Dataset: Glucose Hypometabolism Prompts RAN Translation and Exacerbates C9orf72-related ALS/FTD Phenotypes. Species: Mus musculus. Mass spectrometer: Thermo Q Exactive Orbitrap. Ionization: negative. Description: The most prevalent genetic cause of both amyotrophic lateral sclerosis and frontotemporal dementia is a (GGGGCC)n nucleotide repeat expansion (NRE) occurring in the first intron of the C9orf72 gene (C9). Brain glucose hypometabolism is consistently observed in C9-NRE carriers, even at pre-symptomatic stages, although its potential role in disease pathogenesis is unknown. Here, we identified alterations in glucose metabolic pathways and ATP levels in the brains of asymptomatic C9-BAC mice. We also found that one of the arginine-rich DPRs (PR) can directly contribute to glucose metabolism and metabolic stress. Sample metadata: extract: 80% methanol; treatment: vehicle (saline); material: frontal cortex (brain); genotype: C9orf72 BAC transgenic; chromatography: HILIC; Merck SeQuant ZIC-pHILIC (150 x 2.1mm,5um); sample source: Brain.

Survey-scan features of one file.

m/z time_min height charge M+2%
303.012 11.57 4.9e5 1 -
225.061 11.57 3.6e5 - -
291.048 11.59 2.1e6 1 3
135.030 11.59 1.4e6 1 -
266.940 11.59 9.5e5 - -
397.079 11.59 3.1e5 1 -
379.068 11.59 2.9e5 1 -
367.105 11.61 7.0e5 1 -
130.087 11.61 5.5e5 - -
207.014 11.61 3.8e5 1 -
273.038 11.63 7.0e6 1 2
147.030 11.63 3.0e6 1 1
129.019 11.63 2.2e6 - -
449.070 11.63 4.3e5 1 -
155.002 11.65 2.1e6 - -
231.062 11.65 1.9e6 1 -
165.019 11.65 1.2e6 1 -
364.088 11.65 6.3e5 1 -
300.049 11.65 3.7e5 1 -
252.004 11.65 2.9e5 - -
320.075 11.67 3.9e5 1 -
188.056 11.69 2.0e7 1 1
170.046 11.69 3.2e5 1 -
144.066 11.69 2.7e5 - -
112.051 11.71 1.0e6 - -
261.072 11.71 1.0e6 1 -
140.012 11.73 2.3e7 - -
281.031 11.73 1.7e6 1 -
88.004 11.73 6.0e5 - -
145.050 11.73 3.3e5 - -
222.015 11.75 3.9e5 1 -
161.045 11.77 6.0e6 1 1
130.087 11.77 6.5e5 - -
382.100 11.79 7.1e5 1 -
258.038 11.79 2.8e5 - -
204.051 11.81 7.6e5 1 -
171.006 11.83 9.0e5 - -
370.030 11.83 2.9e5 1 -
229.011 11.85 6.1e6 1 2
350.073 11.85 3.2e5 1 -
116.072 11.89 4.2e5 - -
130.051 11.91 6.8e6 1 -
156.030 11.93 2.0e6 - -
404.059 11.93 5.7e5 1 -
558.063 11.95 1.1e6 1 -
112.040 11.95 9.6e5 - -
174.026 11.97 6.8e5 - -
111.020 11.97 3.2e5 - -
349.088 11.99 3.6e6 1 3
174.100 11.99 2.6e6 - -
88.040 11.99 1.0e6 1 -
175.038 12.01 2.4e6 - -
371.070 12.01 1.9e6 1 -
256.044 12.01 4.4e5 - -
173.727 12.01 4.3e5 - -
174.357 12.01 3.3e5 - -
174.040 12.03 7.1e8 1 1
130.051 12.03 1.3e7 1 -
114.019 12.03 5.5e6 1 -
115.003 12.03 1.7e6 - -
112.040 12.03 1.5e6 1 -
71.014 12.03 2.8e5 - -
156.030 12.05 4.2e6 1 -
155.002 12.05 2.0e6 - -
88.040 12.05 1.1e6 - -
174.037 12.07 1.3e7 1 -
128.035 12.07 5.2e6 - -
174.103 12.07 1.9e6 1 -
323.028 12.07 9.0e5 1 -
112.051 12.11 9.5e5 - -
129.019 12.11 6.8e5 - -
426.022 12.13 2.5e6 1 -
131.035 12.13 4.2e5 1 -
141.017 12.17 1.4e6 - -
333.059 12.17 8.5e5 1 -
161.045 12.17 3.9e5 - -
445.052 12.19 1.5e6 1 3
88.004 12.26 5.7e5 - -
116.072 12.26 4.5e5 - -
116.035 12.26 3.2e5 - -
366.067 12.26 2.9e5 1 -
191.019 12.28 2.1e6 1 2
96.969 12.28 1.8e6 - -
129.019 12.28 1.2e6 - -
209.030 12.28 8.3e5 1 -
130.087 12.28 6.4e5 - -
606.074 12.30 2.8e6 1 6
347.039 12.30 1.8e6 1 2
101.024 12.30 7.6e5 - -
78.959 12.32 7.8e5 - -
272.017 12.34 1.4e6 1 2
288.996 12.34 6.6e5 1 -
307.007 12.34 4.5e5 1 -
445.016 12.34 4.0e5 1 -
229.011 12.38 2.7e6 1 -
610.799 12.38 3.4e5 1 -
78.959 12.40 2.5e6 - -
326.988 12.40 1.9e6 1 3
390.900 12.40 1.4e6 - -
512.822 12.40 1.1e6 1 6
178.972 12.40 7.4e5 - -
414.845 12.40 7.0e5 1 -
88.004 12.40 5.6e5 - -
156.990 12.40 5.1e5 - -
132.946 12.40 3.9e5 - -
488.877 12.40 3.6e5 - -
112.986 12.40 3.0e5 - -
424.965 12.40 2.8e5 - -
96.969 12.42 4.8e7 1 1
194.946 12.42 4.5e7 1 2
176.936 12.42 1.4e7 1 1
292.923 12.42 1.2e7 1 2
174.947 12.42 1.2e6 - -
216.928 12.42 4.8e5 - -
314.905 12.42 4.0e5 - -
322.044 12.44 4.1e5 1 -
412.882 12.44 3.6e5 - -
117.019 12.49 9.4e6 1 1
88.004 12.49 5.9e5 - -
245.006 12.49 5.7e5 1 -
147.030 12.51 1.3e7 1 1
89.024 12.51 5.0e6 - -
259.022 12.51 4.5e5 - -
129.019 12.53 1.6e6 - -
116.072 12.53 4.3e5 1 -
560.140 12.59 5.5e5 1 -
112.986 12.64 3.4e5 - -
334.879 12.70 6.2e5 1 -
289.033 12.75 3.2e5 1 -
160.025 12.77 2.7e5 1 -
89.024 12.81 4.1e6 - -
254.913 12.83 1.5e6 - -
314.880 12.88 6.9e5 - -
135.030 12.90 2.4e6 - -
103.004 12.90 1.3e6 1 -
207.014 12.90 9.0e5 - -
252.924 12.90 4.8e5 - -
425.080 12.90 2.8e5 1 8
134.047 12.94 3.0e5 - -
338.988 12.96 3.7e5 1 -
145.014 12.99 1.8e6 1 -
101.024 12.99 8.9e5 1 -
241.012 13.01 5.9e5 1 -
89.024 13.05 4.4e6 - -
115.004 13.07 3.9e6 - -
124.040 13.07 3.8e5 - -
460.027 13.09 2.8e5 - -
133.053 13.11 4.3e5 1 -
71.014 13.11 3.4e5 - -
362.050 13.13 5.0e6 1 2
119.035 13.15 5.5e6 - -
89.024 13.15 4.3e6 - -
133.014 13.17 1.4e8 1 1
134.017 13.17 6.3e6 1 1
275.021 13.17 5.6e6 1 2
308.992 13.17 1.4e6 1 3
274.025 13.17 1.3e6 - -
386.969 13.17 8.1e5 1 -
230.991 13.17 3.7e5 - -
88.004 13.22 5.3e5 - -
89.024 13.26 4.6e6 - -
565.047 13.26 2.1e6 1 5
316.954 13.26 3.4e5 - -
314.965 13.30 1.2e6 1 5
313.969 13.30 2.8e5 - -
392.942 13.30 2.7e5 1 -
115.004 13.36 1.6e7 1 1
236.988 13.36 8.3e5 1 4
71.014 13.36 7.6e5 1 -
89.024 13.39 4.2e6 - -
147.030 13.39 3.7e5 - -
275.088 13.47 2.8e6 1 2
129.019 13.47 3.8e5 - -
89.024 13.49 3.8e6 - -
89.024 13.51 4.0e6 - -
259.022 13.58 3.2e6 1 2
337.000 13.60 4.8e5 1 -
96.969 13.62 1.8e6 - -
135.030 13.69 3.9e6 1 -
207.014 13.69 1.4e6 1 2
388.965 13.69 2.9e5 1 -
611.144 13.71 7.1e5 1 9
305.069 13.71 3.0e5 2 -
247.057 13.78 4.4e5 1 -
252.924 13.82 7.4e5 - -
234.913 13.82 3.5e5 - -
184.985 13.82 2.8e5 - -
312.891 13.82 2.8e5 - -
146.046 13.82 2.8e5 1 -
330.901 13.84 2.9e5 1 11
174.947 13.87 7.7e5 - -
89.024 13.98 4.0e6 - -
236.023 13.98 2.4e6 1 4
88.004 13.98 5.4e5 - -
285.073 14.13 3.1e6 1 -
325.065 14.13 2.8e5 1 -
303.083 14.15 1.6e7 1 2
401.060 14.15 2.4e6 1 3
607.174 14.15 2.4e6 1 6
89.024 14.17 4.0e6 - -
